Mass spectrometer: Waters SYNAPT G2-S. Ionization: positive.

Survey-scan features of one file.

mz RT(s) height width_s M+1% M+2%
203.0523 46 1.4e5 12 - -
118.0865 46 1.7e4 20 6 -
158.1174 51 8.4e3 25 - -
144.1019 51 6.1e3 16 9 -
135.0029 54 4.0e3 12 - -
184.9793 59 2.4e3 12 - -
120.0810 62 3.6e4 16 9 -
261.1302 62 2.7e4 25 - -
349.1819 62 2.6e4 20 14 -
305.1560 62 2.5e4 12 - -
188.0706 62 2.3e4 12 12 -
217.1042 62 1.7e4 16 - -
160.0758 62 1.4e4 20 10 -
232.1540 62 1.3e4 12 - -
146.0601 62 1.1e4 12 8 -
201.0732 62 5.8e3 16 - -
118.0655 62 4.6e3 12 - -
103.0546 62 4.5e3 16 - -
144.0811 62 4.1e3 12 - -
166.0859 62 3.4e3 16 - -
233.9815 62 3.1e3 20 - -
173.0786 62 3.1e3 15 - -
132.0801 62 2.7e3 20 - -
215.9713 62 2.7e3 25 - -
157.0834 62 2.7e3 16 - -
249.0605 62 2.7e3 16 - -
210.0500 62 2.7e3 20 - -
131.9299 66 2.7e3 28 - -
114.9844 74 5.3e3 31 - -
209.9638 74 3.5e3 53 - -
174.0337 74 2.3e3 36 - -
191.9407 82 5.8e3 59 - -
141.9589 87 8.2e3 64 7 -
287.9405 90 2.7e3 44 21 16
155.0029 102 4.5e3 64 - -
349.1822 110 1.8e4 16 16 -
113.9639 110 1.3e4 311 - -
120.0811 115 9.0e3 15 11 -
173.0786 115 4.0e3 15 - -
525.2866 115 3.1e3 20 - -
393.2077 122 4.8e4 15 16 3
217.1039 122 8.8e3 15 - -
371.2271 122 4.0e3 23 - -
437.2336 126 3.3e4 16 19 -
188.0705 126 3.3e4 12 - -
146.0604 126 1.6e4 12 - -
118.0655 126 5.0e3 12 - -
144.0810 126 4.7e3 12 - -
415.2517 126 3.2e3 13 17 -
157.0832 126 3.0e3 16 - -
481.2594 130 1.1e4 16 23 -
197.1280 130 2.3e3 16 - -
525.2859 135 9.6e4 16 22 -
349.1820 135 6.4e4 16 - -
225.1095 135 4.6e3 21 11 -
215.1249 135 3.3e3 16 11 -
569.3115 138 3.2e4 25 - -
481.2599 155 1.9e4 16 - -
209.0777 155 7.3e3 16 10 -
239.0885 178 3.4e3 20 10 -
241.1040 206 6.2e3 28 - -
239.0882 214 2.3e3 13 - -
236.9381 234 2.4e3 249 - -
185.1146 242 4.7e3 16 - -
130.9665 250 2.4e3 244 - -
151.9223 255 2.6e3 235 - -
179.0637 258 1.5e5 16 - -
211.0938 266 7.8e3 12 - -
227.0589 266 7.3e3 12 - -
283.0492 266 7.0e3 16 - -
198.0334 266 6.7e3 16 - -
320.0001 266 5.9e3 15 20 -
233.0756 266 5.1e3 12 - -
139.0069 266 4.3e3 12 - -
245.0310 266 2.5e3 12 - -
155.9871 266 2.5e3 12 - -
243.0311 266 2.3e3 15 - -
255.1197 275 1.1e4 28 14 -
250.8994 286 2.3e3 249 - -
218.9277 294 2.7e3 244 16 10
112.9561 303 2.6e3 261 - -
268.9097 306 6.9e3 280 - -
245.8938 306 3.2e3 288 - -
152.0164 314 1.5e4 15 - -
233.0783 322 3.0e3 16 - -
167.9170 322 2.8e3 249 12 -
195.9118 326 8.7e3 252 - -
208.9433 326 3.4e3 244 - -
137.9877 330 8.7e3 267 9 -
190.9328 330 7.6e3 247 - -
755.3659 330 7.6e3 16 58 -
755.1136 330 4.2e3 13 149 -
233.0783 342 2.8e3 16 - -
748.6211 367 1.0e4 24 - -
823.8535 370 2.8e3 37 - -
269.1350 374 1.3e5 16 13 -
229.1425 374 3.8e4 16 - -
849.8268 374 1.3e4 16 - -
849.7346 374 1.1e4 16 - -
849.6462 374 1.0e4 12 - -
847.7819 374 1.0e4 34 - -
849.5511 374 8.3e3 12 - -
847.8271 374 8.1e3 16 106 -
848.6923 374 7.9e3 12 89 -
812.9636 374 7.5e3 17 61 -
810.9188 374 6.6e3 16 - -
848.6436 374 6.6e3 12 - -
848.4236 374 6.3e3 21 - -
849.4144 374 6.3e3 16 - -
171.1011 374 5.9e3 24 - -
814.3114 374 5.8e3 16 - -
813.7438 374 5.7e3 32 34 -
810.0965 374 5.7e3 12 - -
848.3730 374 5.7e3 12 111 -
847.5406 374 5.4e3 21 - -
848.8167 374 5.4e3 12 - -
811.4830 374 5.0e3 17 80 -
812.7089 374 4.8e3 16 76 -
810.9638 374 4.8e3 12 - -
777.1271 374 4.7e3 21 - -
846.9194 374 4.4e3 26 - -
849.4813 374 4.3e3 24 - -
779.1666 374 4.3e3 29 - -
780.5476 374 4.0e3 29 - -
847.1916 374 4.0e3 32 - -
813.3540 374 3.9e3 21 - -
847.5622 374 3.8e3 17 - -
813.6507 374 3.8e3 12 - -
814.0073 374 3.7e3 21 - -
846.8237 374 3.6e3 17 - -
812.6701 374 3.3e3 24 - -
813.4378 374 3.2e3 17 - -
814.8310 374 3.1e3 21 - -
849.2263 374 3.1e3 17 - -
811.0401 374 2.9e3 37 - -
748.7637 374 2.6e3 21 - -
778.5053 374 2.6e3 17 - -
849.0576 379 2.9e3 26 - -
828.5459 391 2.5e3 34 - -
291.1560 408 3.2e3 20 - -
213.1457 416 7.5e3 25 - -
411.2438 425 4.3e3 12 - -
261.1091 428 2.1e4 20 13 -
477.2831 428 4.2e3 17 - -
506.3045 437 6.2e3 13 - -
550.3288 437 4.6e3 29 - -
528.3172 437 4.4e3 13 - -
594.3559 437 3.0e3 22 - -
440.2646 440 4.5e3 25 - -
572.3383 440 2.6e3 32 - -
277.1396 440 2.3e3 25 - -
288.2890 445 5.2e5 12 16 -
310.2705 445 1.5e4 17 - -
623.3756 445 3.4e3 13 - -
535.3224 449 8.8e3 12 49 -
579.3500 449 6.3e3 17 - -
601.3642 449 4.1e3 25 78 -
302.2677 449 3.8e3 20 - -
304.2836 453 4.3e4 12 - -
167.9933 453 1.5e4 16 - -
271.1875 453 6.0e3 20 - -
608.3704 457 6.7e3 12 - -
115.9644 457 3.3e3 189 - -
286.2730 461 1.0e4 16 20 -
270.2777 461 7.6e3 12 - -
506.3015 461 3.3e3 29 - -
769.4834 461 2.4e3 20 - -
316.3200 465 5.1e4 25 21 -
275.1611 465 5.5e3 21 - -
513.3100 469 6.1e3 13 61 -
491.7991 469 3.6e3 33 - -
447.2723 474 8.1e3 17 40 -
469.2848 474 7.0e3 33 - -
630.3832 474 6.1e3 37 72 -
608.8713 474 5.6e3 29 47 -
783.5016 474 5.4e3 38 - -
674.4094 474 3.2e3 22 - -
652.8972 474 2.9e3 24 - -
141.9834 474 2.7e3 129 - -
542.3319 478 2.1e4 12 57 -
564.3447 478 1.7e4 21 54 -
586.3578 478 1.2e4 21 57 -
272.2937 478 8.1e3 29 - -
491.6266 478 3.6e3 25 - -
539.8541 478 3.3e3 22 - -
561.8667 478 3.2e3 22 60 -
758.5648 478 2.9e3 125 - -
583.8806 478 2.3e3 29 - -
476.2929 483 2.9e4 12 46 -
498.3057 483 2.3e4 24 55 -
520.3183 483 1.9e4 24 52 -
659.4039 483 1.6e4 12 29 -
139.9880 483 6.5e3 168 - -
461.9412 483 5.6e3 21 127 -
703.4292 483 5.4e3 21 71 -
656.9269 483 5.1e3 24 - -
554.9967 483 4.5e3 38 - -
476.6168 483 4.3e3 17 - -
682.4247 483 3.5e3 26 - -
645.3839 483 2.6e3 21 - -
593.3651 486 4.4e4 17 56 -
615.3785 486 3.0e4 17 62 -
432.2669 486 2.9e4 26 - -
454.2802 486 2.5e4 26 - -
637.3911 486 2.2e4 21 67 -
590.8882 486 9.0e3 16 - -
525.3145 486 7.3e3 21 95 -
601.3545 486 6.8e3 16 - -
623.3659 486 5.7e3 12 - -
634.9135 486 5.5e3 26 - -
539.9899 486 5.5e3 12 91 -
604.3879 486 4.2e3 21 82 -
626.3997 486 3.9e3 21 - -
549.3387 490 6.0e4 21 54 -
527.3267 490 5.9e4 12 52 -
571.3525 490 4.5e4 16 52 -
688.4250 490 2.4e4 17 69 -
710.4372 490 1.7e4 16 68 -
481.2887 490 1.3e4 21 74 -
466.6132 490 1.3e4 21 74 -
495.9637 490 1.1e4 21 79 -
510.6401 490 9.2e3 17 83 -
557.3288 490 8.5e3 21 - -
732.9524 490 8.3e3 17 54 -
574.0114 490 7.8e3 24 - -
754.4630 490 6.5e3 16 - -
538.3468 490 5.9e3 21 - -
707.9609 490 5.3e3 24 - -
560.3616 490 4.5e3 21 - -
699.4438 490 3.7e3 38 - -
718.4279 490 3.7e3 21 - -
792.5533 490 3.2e3 29 - -
762.5886 490 2.3e3 107 - -
622.3859 495 7.4e4 14 62 -
483.3008 495 6.7e4 14 - -
505.3133 495 6.4e4 26 49 -
644.3990 495 5.5e4 14 66 -
666.4122 495 3.2e4 17 65 -
665.4401 495 2.2e4 14 - -
529.9865 495 1.6e4 26 106 -
641.9215 495 1.5e4 26 66 -
544.6611 495 1.3e4 21 88 -
652.3901 495 1.2e4 16 - -
451.9379 495 1.0e4 21 - -
535.3143 495 9.9e3 12 - -
559.3367 495 9.6e3 26 86 -
663.9344 495 9.0e3 26 68 -
513.3014 495 7.6e3 16 - -
685.9466 495 6.6e3 21 - -
805.4974 495 5.6e3 16 95 -
655.4167 495 5.3e3 38 - -
100.9572 495 3.9e3 159 - -
652.0611 495 2.7e3 21 - -
578.3607 498 1.0e5 12 60 -
600.3734 498 9.1e4 21 59 -
717.4462 498 3.4e4 12 79 -
739.4589 498 2.7e4 21 69 -
500.6358 498 2.3e4 21 77 -
485.9604 498 2.1e4 12 89 -
259.1670 498 2.0e4 17 - -
597.8955 498 1.9e4 12 - -
608.3647 498 1.9e4 26 - -
575.8820 498 1.9e4 17 - -
515.3107 498 1.6e4 25 93 -
761.4681 498 1.4e4 42 90 -
579.0180 498 1.2e4 25 - -
567.3667 498 1.2e4 33 - -
783.4854 498 1.2e4 21 72 -
593.6927 498 1.1e4 34 - -
491.2871 498 9.3e3 14 - -
736.9805 498 8.1e3 25 - -
725.4346 498 7.8e3 17 - -
608.0326 498 7.8e3 34 - -
706.4554 498 7.5e3 25 - -
728.9757 498 6.1e3 25 - -
622.7088 498 5.5e3 21 86 -
747.4463 498 4.6e3 21 91 -
584.3457 498 3.5e3 38 - -
534.3343 503 1.2e5 14 52 -
556.3472 503 9.4e4 22 - -
673.4197 503 7.9e4 14 69 -
695.4323 503 4.8e4 22 69 -
534.6581 503 2.4e4 22 84 -
670.9409 503 2.3e4 14 - -
471.2853 503 2.1e4 21 - -
456.6100 503 2.1e4 14 - -
549.6677 503 1.8e4 14 - -
681.4080 503 1.7e4 12 - -
790.4915 503 1.7e4 22 - -
564.0080 503 1.6e4 30 166 -
692.9534 503 1.3e4 26 78 -
662.4293 503 1.3e4 26 - -
627.3806 503 7.8e3 44 102 -
471.9540 503 7.3e3 21 - -
642.3901 503 6.3e3 30 - -
656.7318 503 4.2e3 17 - -
776.4713 503 4.1e3 30 - -
657.4000 503 3.9e3 34 - -
569.6685 503 3.8e3 25 - -
771.4682 503 3.2e3 38 - -
632.7104 503 2.9e3 42 - -
625.3754 503 2.4e3 21 - -
629.3941 507 1.3e5 21 62 -
494.3216 507 1.0e5 14 - -
512.3217 507 1.0e5 26 - -
651.4067 507 9.0e4 21 66 -
490.3087 507 8.4e4 12 51 -
746.4663 507 3.9e4 12 75 -
768.4805 507 2.9e4 21 76 -
626.9155 507 2.9e4 26 - -
519.9825 507 2.8e4 21 130 -
505.6422 507 2.5e4 12 - -
648.9283 507 2.5e4 26 - -
618.4037 507 1.7e4 26 - -
598.0307 507 1.6e4 21 91 -
612.7044 507 1.2e4 39 86 -
812.5057 507 9.0e3 17 - -
638.3824 507 8.0e3 17 64 -
653.4053 507 5.5e3 73 60 -
827.5075 507 5.3e3 26 - -
609.3779 507 5.0e3 43 - -
683.4149 507 4.7e3 39 - -
727.4415 507 3.8e3 34 - -
252.1629 507 2.6e3 26 - -
569.3406 512 3.0e5 16 - -
585.3679 512 1.4e5 25 60 -
607.3808 512 1.0e5 16 64 -
702.4407 512 8.3e4 13 75 -
724.4538 512 5.2e4 21 72 -
582.8901 512 3.3e4 13 - -
699.9610 512 2.6e4 13 - -
475.9573 512 2.5e4 25 - -
554.0051 512 2.4e4 25 94 -
490.6325 512 2.3e4 25 75 -
568.6805 512 2.1e4 21 82 -
721.9750 512 1.9e4 25 74 -
710.4296 512 1.7e4 16 - -
583.3543 512 1.5e4 25 82 -
841.5260 512 1.3e4 18 - -
732.4434 512 1.1e4 17 - -
713.4598 512 1.0e4 21 - -
594.3554 512 7.9e3 16 - -
646.7280 512 7.5e3 34 104 -
741.4576 512 5.8e3 64 - -
661.4010 512 5.6e3 39 - -
189.1482 512 4.4e3 53 - -
829.5085 512 4.2e3 30 - -
281.1830 512 4.1e3 44 - -
676.0783 512 3.3e3 21 151 -
230.1491 512 3.1e3 30 - -
671.4081 512 2.7e3 34 - -
124.9644 512 2.3e3 88 - -
544.3368 516 1.3e6 26 - -
563.3549 516 1.1e5 26 - -
658.4142 516 1.1e5 13 69 -
680.4276 516 8.8e4 21 68 -
775.4866 516 3.6e4 13 88 -
655.9364 516 3.3e4 13 75 -
797.4993 516 2.8e4 21 - -
539.3304 516 1.8e4 21 88 -
647.4235 516 1.8e4 21 - -
617.3792 516 1.2e4 21 - -
632.3877 516 9.6e3 21 - -
667.4052 516 9.2e3 21 - -
795.5235 516 7.4e3 21 - -
618.0461 516 6.7e3 13 - -
843.5228 516 5.3e3 43 - -
636.4015 520 1.5e5 25 71 -
519.3282 520 1.3e5 21 - -
541.3418 520 1.1e5 13 56 -
731.4605 520 6.3e4 13 81 -
753.4734 520 5.1e4 21 78 -
633.9232 520 3.8e4 13 - -
573.3517 520 2.8e4 21 84 -
524.6545 520 2.7e4 13 78 -
588.0268 520 2.1e4 25 101 -
728.9831 520 2.1e4 18 - -
750.9948 520 1.7e4 13 84 -
739.4478 520 1.4e4 21 49 -
602.7021 520 1.4e4 25 - -
145.1223 520 7.2e3 65 - -
203.1637 520 5.3e3 60 - -
550.3324 520 5.2e3 26 - -
237.1571 520 3.7e3 44 - -
303.1956 520 3.4e3 42 - -
777.5143 520 3.3e3 30 - -
310.2035 520 3.3e3 39 - -
581.3516 520 2.3e3 44 - -
592.3754 525 1.6e5 14 61 -
614.3885 525 1.4e5 13 61 -
687.4350 525 1.1e5 14 33 -
709.4479 525 8.9e4 26 73 -
589.8976 525 3.5e4 14 - -
706.9690 525 3.0e4 26 78 -
804.5083 525 2.7e4 21 - -
826.5214 525 1.9e4 14 81 -
581.3815 525 1.8e4 26 - -
636.7246 525 1.3e4 35 - -
696.4241 525 9.1e3 18 - -
620.3968 525 7.9e3 35 - -
